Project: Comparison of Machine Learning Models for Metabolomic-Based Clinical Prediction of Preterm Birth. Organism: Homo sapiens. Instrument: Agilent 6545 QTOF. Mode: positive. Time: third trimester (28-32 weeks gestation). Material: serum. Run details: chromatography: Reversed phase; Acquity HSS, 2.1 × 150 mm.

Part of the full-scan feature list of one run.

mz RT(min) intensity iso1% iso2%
199.976 0.71 5.3e2 - -
74.032 0.73 8.1e2 - -
182.961 0.74 4.9e2 - -
73.532 0.75 3.1e3 - -
91.014 0.75 1.8e3 - -
126.999 0.75 1.0e3 - -
66.019 0.75 1.0e3 - -
168.025 0.75 8.8e2 - -
157.083 0.75 8.3e2 - -
223.988 0.75 6.4e2 - -
161.029 0.75 5.7e2 - -
82.014 0.75 4.9e2 - -
68.982 0.76 9.0e2 - -
130.086 0.76 2.9e3 - -
295.149 0.76 1.3e3 - -
291.154 0.76 9.8e2 - -
146.081 0.76 8.4e2 - -
133.097 0.76 7.3e2 - -
116.070 0.77 5.5e2 - -
188.212 0.77 5.7e2 - -
331.147 0.78 2.0e3 - -
169.094 0.78 1.2e3 - -
204.956 0.78 1.0e3 - -
202.228 0.78 1.0e3 - -
156.077 0.78 7.8e2 - -
310.186 0.78 6.2e2 - -
272.944 0.78 1.1e3 - -
340.931 0.78 7.5e2 - -
288.921 0.78 5.7e2 - -
189.160 0.79 1.9e3 - -
408.918 0.79 5.7e2 - -
170.092 0.80 6.3e2 - -
287.070 0.80 5.1e2 - -
489.102 0.81 6.9e2 - -
355.056 0.81 5.7e2 - -
421.115 0.81 5.0e2 - -
608.874 0.81 4.8e2 - -
327.051 0.81 1.9e3 - -
177.061 0.81 6.9e2 - -
676.858 0.81 5.1e2 - -
974.810 0.82 1.7e3 - -
353.128 0.82 1.1e3 - -
259.064 0.82 8.4e2 - -
804.841 0.82 7.7e2 - -
212.040 0.82 7.7e2 - -
310.912 0.82 6.0e2 - -
940.816 0.82 5.8e2 - -
906.823 0.82 3.0e3 - -
446.886 0.82 9.7e2 - -
736.855 0.82 9.3e2 - -
600.880 0.82 6.9e2 - -
872.828 0.82 5.6e2 - -
514.874 0.82 5.0e2 - -
448.178 0.83 1.7e3 - -
378.899 0.83 9.7e2 - -
221.018 0.83 3.0e3 - -
484.053 0.83 2.7e3 10 -
552.040 0.83 9.1e2 - -
620.027 0.83 5.7e2 - -
352.896 0.84 3.1e3 - -
488.871 0.84 2.4e3 - -
556.858 0.84 1.9e3 - -
284.909 0.84 1.1e3 - -
422.881 0.84 9.2e2 - -
354.893 0.84 9.0e2 - -
198.974 0.84 5.0e2 - -
410.855 0.85 1.3e3 - -
342.868 0.85 9.9e2 - -
546.829 0.85 8.4e2 - -
232.896 0.85 7.5e2 - -
412.852 0.85 7.3e2 - -
344.865 0.85 5.4e2 - -
274.880 0.86 7.7e2 - -
406.037 0.86 6.6e2 - -
364.052 0.86 6.0e2 - -
673.167 0.86 5.8e2 - -
400.826 0.86 5.3e2 - -
402.823 0.86 5.2e2 - -
605.181 0.86 2.8e3 15 -
553.167 0.86 4.9e2 - -
317.157 0.87 1.6e3 - -
206.894 0.88 1.9e3 - -
208.890 0.88 1.1e3 - -
266.849 0.88 6.0e2 - -
264.851 0.88 6.0e2 - -
98.057 0.90 2.4e3 - -
188.176 0.90 1.0e3 - -
383.115 0.90 1.8e3 - -
60.080 0.90 5.2e2 - -
193.155 0.91 3.4e3 - -
219.027 0.91 1.1e3 - -
189.134 0.91 1.0e3 - -
177.134 0.91 7.3e2 - -
129.102 0.91 6.4e2 - -
430.695 0.91 8.8e2 - -
60.055 0.91 7.7e2 - -
370.740 0.91 5.8e2 - -
494.841 0.91 5.0e2 - -
80.947 0.92 3.3e3 - -
256.821 0.92 2.9e3 - -
196.865 0.92 1.7e3 - -
374.734 0.92 9.0e2 - -
312.781 0.92 7.4e2 - -
96.922 0.92 6.8e2 - -
376.927 0.92 6.5e2 - -
490.651 0.92 5.8e2 - -
254.824 0.92 2.1e3 - -
198.862 0.92 1.6e3 - -
372.737 0.92 1.2e3 - -
154.058 0.92 1.0e3 - -
318.969 0.92 9.1e2 - -
432.692 0.92 9.0e2 - -
316.775 0.92 8.6e2 - -
488.654 0.92 5.6e2 - -
428.699 0.92 4.8e2 - -
182.058 0.93 2.4e3 - -
314.778 0.93 1.2e3 - -
82.944 0.93 1.0e3 - -
378.924 0.93 6.4e2 - -
160.035 0.93 6.1e2 - -
230.953 0.93 6.0e2 - -
106.112 0.93 5.0e2 - -
258.817 0.93 1.2e3 - -
320.966 0.93 6.2e2 - -
309.177 0.93 6.2e2 - -
138.906 0.93 5.2e2 - -
200.859 0.93 5.0e2 - -
247.201 0.94 2.3e3 - -
257.160 0.94 1.0e3 - -
305.207 0.94 8.0e2 - -
287.196 0.94 1.1e3 - -
345.274 0.95 1.5e3 - -
455.963 0.95 7.4e2 - -
332.167 0.96 2.2e3 - -
180.101 0.96 1.4e3 - -
162.050 0.96 7.5e2 - -
176.128 0.96 6.1e2 - -
102.092 0.96 2.5e3 - -
134.118 0.96 1.3e3 - -
396.008 0.96 1.2e3 - -
208.154 0.96 1.2e3 - -
123.092 0.96 9.8e2 - -
230.186 0.96 9.8e2 - -
270.957 0.96 9.6e2 - -
200.175 0.96 8.1e2 - -
143.117 0.96 7.9e2 - -
398.005 0.96 7.2e2 - -
215.142 0.96 6.9e2 - -
453.966 0.96 6.0e2 - -
365.300 0.96 5.8e2 - -
246.206 0.96 5.4e2 - -
145.133 0.96 4.9e2 - -
276.216 0.97 2.2e3 19 -
302.125 0.97 1.4e3 - -
218.175 0.97 1.1e3 - -
261.011 0.97 9.7e2 - -
215.175 0.97 9.2e2 - -
191.040 0.97 8.8e2 - -
100.112 0.97 6.4e2 - -
395.303 0.97 5.4e2 - -
227.125 0.97 1.7e3 - -
175.119 0.97 1.1e3 - -
274.089 0.97 9.2e2 - -
301.248 0.97 7.7e2 - -
186.149 0.98 6.1e2 - -
306.152 0.98 6.0e2 - -
234.169 0.98 4.9e2 - -
102.127 0.98 1.7e3 - -
204.056 0.98 1.3e3 - -
282.096 0.98 1.3e3 - -
537.193 0.98 6.5e2 - -
169.058 0.99 1.0e3 - -
231.144 0.99 5.1e2 - -
275.171 0.99 1.2e3 - -
172.041 0.99 9.2e2 - -
174.014 0.99 7.7e2 - -
150.112 0.99 6.8e2 - -
147.076 1.00 1.6e3 - -
217.154 1.00 1.2e3 - -
249.156 1.00 5.9e2 - -
173.092 1.01 3.2e3 - -
160.097 1.01 2.4e3 - -
241.155 1.01 1.6e3 17 -
252.107 1.01 5.6e2 - -
245.150 1.01 5.4e2 - -
205.067 1.01 5.1e2 - -
156.138 1.01 1.1e3 - -
142.047 1.01 6.5e2 - -
446.175 1.01 5.8e2 - -
182.080 1.02 2.1e3 - -
213.123 1.02 9.3e2 - -
128.070 1.02 6.3e2 - -
120.065 1.02 1.3e3 - -
188.128 1.02 1.3e3 - -
282.118 1.02 8.1e2 - -
224.090 1.02 6.0e2 - -
186.112 1.03 1.9e3 - -
208.069 1.03 1.5e3 - -
263.109 1.03 1.5e3 - -
152.069 1.03 1.5e3 - -
214.072 1.03 1.4e3 - -
198.074 1.03 1.4e3 - -
291.104 1.03 8.0e2 - -
178.086 1.03 5.8e2 - -
216.160 1.03 5.5e2 - -
269.185 1.03 5.1e2 - -
233.063 1.03 2.3e3 - -
260.114 1.03 1.3e3 - -
138.053 1.03 1.3e3 - -
202.108 1.03 9.5e2 - -
170.080 1.03 9.0e2 - -
190.108 1.03 7.2e2 - -
168.064 1.03 6.8e2 - -
188.175 1.03 6.8e2 - -
217.120 1.03 6.4e2 - -
261.094 1.03 5.1e2 - -
199.115 1.04 2.3e3 - -
150.058 1.04 1.8e3 - -
262.128 1.04 7.8e2 - -
220.118 1.04 5.6e2 - -
133.031 1.04 5.6e2 - -
176.102 1.04 5.4e2 - -
188.092 1.04 5.0e2 - -
216.098 1.04 1.5e3 - -
231.084 1.04 1.2e3 - -
172.096 1.04 6.6e2 - -
228.084 1.04 4.9e2 - -
205.048 1.05 1.2e3 - -
240.084 1.05 8.2e2 - -
127.047 1.06 2.8e3 - -
148.097 1.06 1.6e3 - -
70.065 1.06 7.9e2 - -
213.036 1.06 6.1e2 - -
140.032 1.06 5.7e2 - -
187.090 1.06 5.4e2 - -
184.057 1.06 4.9e2 - -
159.063 1.06 4.8e2 - -
212.089 1.07 9.0e2 - -
229.119 1.07 7.1e2 - -
127.072 1.07 5.7e2 - -
117.073 1.07 1.6e3 - -
175.048 1.08 7.8e2 - -
187.057 1.08 3.3e3 - -
218.102 1.08 1.7e3 - -
90.055 1.08 5.3e2 - -
203.088 1.08 4.9e2 - -
294.154 1.09 6.2e2 - -
192.087 1.09 6.1e2 - -
86.096 1.10 1.5e3 - -
154.047 1.11 1.7e3 - -
229.067 1.14 2.7e3 - -
153.065 1.14 1.0e3 - -
98.984 1.14 6.2e2 - -
104.071 1.14 4.8e2 - -
215.053 1.14 2.2e3 - -
172.956 1.14 5.9e2 - -
90.091 1.15 1.1e3 - -
182.951 1.15 9.1e2 - -
100.075 1.15 6.7e2 - -
224.936 1.15 6.3e2 - -
131.929 1.16 1.4e3 - -
168.077 1.16 5.4e2 - -
223.048 1.17 9.8e2 - -
321.016 1.17 5.1e2 - -
202.060 1.18 8.6e2 - -
194.556 1.18 8.4e2 - -
103.023 1.18 2.2e3 - -
120.014 1.18 8.6e2 - -
238.013 1.19 2.9e3 - -
156.036 1.19 1.9e3 - -
213.109 1.19 6.3e2 - -
209.060 1.19 1.9e3 - -
112.530 1.20 2.7e3 - -
215.069 1.20 1.9e3 - -
104.039 1.20 1.1e3 - -
193.997 1.20 6.8e2 - -
198.989 1.20 4.8e2 - -
66.004 1.21 1.3e3 - -
85.498 1.21 7.8e2 - -
158.045 1.22 2.1e3 - -
89.507 1.22 1.4e3 - -
188.000 1.22 1.1e3 - -
114.025 1.22 1.0e3 - -
157.083 1.22 8.1e2 - -
113.031 1.22 1.1e3 - -
81.009 1.22 8.8e2 - -
136.047 1.23 1.5e3 - -
191.053 1.23 1.4e3 - -
112.991 1.23 8.8e2 - -
188.175 1.23 6.0e2 - -
192.979 1.23 3.1e3 - -
86.517 1.23 1.6e3 - -
94.504 1.23 1.5e3 - -
191.972 1.23 8.0e2 - -
147.031 1.23 6.4e2 - -
286.044 1.23 6.0e2 - -
132.004 1.23 5.6e2 - -
214.141 1.24 1.4e3 - -
149.046 1.24 1.3e3 - -
128.951 1.24 6.0e2 - -
205.048 1.24 5.7e2 - -
196.042 1.25 1.2e3 - -
391.076 1.25 1.1e3 - -
313.080 1.25 8.8e2 - -
167.091 1.25 1.3e3 - -
315.001 1.25 7.5e2 - -
219.084 1.25 7.1e2 - -
176.550 1.25 6.3e2 - -
216.097 1.26 3.3e3 - -
284.169 1.26 2.4e3 - -
148.097 1.26 1.9e3 - -
218.174 1.26 1.9e3 - -
146.091 1.26 1.5e3 - -
134.117 1.26 1.2e3 - -
267.058 1.26 9.2e2 - -
203.139 1.26 8.9e2 - -
266.158 1.26 8.0e2 - -
110.059 1.26 8.0e2 - -
351.275 1.26 5.4e2 - -
467.056 1.26 5.2e2 - -
287.650 1.26 5.2e2 - -
282.119 1.26 5.1e2 - -
264.112 1.26 5.1e2 - -
143.117 1.26 4.8e2 - -
199.117 1.27 2.6e3 - -
218.104 1.27 2.5e3 - -
344.133 1.27 2.1e3 17 -
186.112 1.27 2.1e3 - -
204.063 1.27 1.6e3 - -
395.302 1.27 1.6e3 - -
152.031 1.27 1.6e3 - -
230.186 1.27 1.5e3 - -
191.018 1.27 1.3e3 - -
348.164 1.27 1.1e3 - -
293.170 1.27 1.0e3 - -
219.097 1.27 9.9e2 - -
159.028 1.27 9.8e2 - -
143.032 1.27 9.8e2 - -
337.062 1.27 9.5e2 - -
232.117 1.27 9.3e2 - -
260.112 1.27 9.1e2 - -
318.079 1.27 9.0e2 - -
312.110 1.27 9.0e2 - -
247.078 1.27 8.9e2 - -
174.991 1.27 8.4e2 - -
149.080 1.27 7.8e2 - -
84.044 1.27 7.4e2 - -
259.127 1.27 6.8e2 - -
359.045 1.27 6.5e2 - -
310.148 1.27 6.3e2 - -
234.169 1.27 6.3e2 - -
230.113 1.27 6.0e2 - -
234.097 1.27 5.7e2 - -
260.043 1.27 5.6e2 - -
126.066 1.27 5.4e2 - -
205.067 1.27 5.3e2 - -
204.124 1.27 4.9e2 - -
373.065 1.27 4.8e2 - -
102.091 1.27 2.9e3 - -
95.049 1.27 2.8e3 - -
198.112 1.27 2.5e3 - -
215.175 1.27 2.5e3 - -
104.053 1.27 2.2e3 - -
184.096 1.27 2.0e3 - -
176.091 1.27 1.8e3 - -
153.065 1.27 1.6e3 - -
152.069 1.27 1.2e3 - -
128.070 1.27 1.2e3 - -
139.050 1.27 1.1e3 - -
146.118 1.27 9.5e2 - -
328.222 1.27 8.4e2 - -
200.102 1.27 7.9e2 - -
439.328 1.27 7.5e2 - -
116.106 1.27 7.2e2 - -
98.096 1.27 6.6e2 - -
172.169 1.27 6.3e2 - -
153.040 1.27 6.0e2 - -
299.195 1.27 5.7e2 - -
56.049 1.27 5.7e2 - -
357.164 1.27 5.5e2 - -
397.300 1.27 5.4e2 - -
251.043 1.27 5.3e2 - -
217.126 1.27 5.1e2 - -
226.045 1.27 5.1e2 - -
246.098 1.27 4.8e2 - -
226.107 1.27 4.8e2 - -
160.107 1.28 2.6e3 - -
213.123 1.28 2.2e3 - -
186.149 1.28 2.1e3 - -
190.107 1.28 2.0e3 - -
146.081 1.28 1.9e3 - -
299.029 1.28 1.7e3 - -
125.071 1.28 1.5e3 - -
100.075 1.28 1.4e3 - -
124.076 1.28 1.3e3 - -
311.195 1.28 1.2e3 - -
200.165 1.28 9.9e2 - -
236.999 1.28 9.6e2 - -
216.122 1.28 9.6e2 - -
156.102 1.28 8.8e2 - -
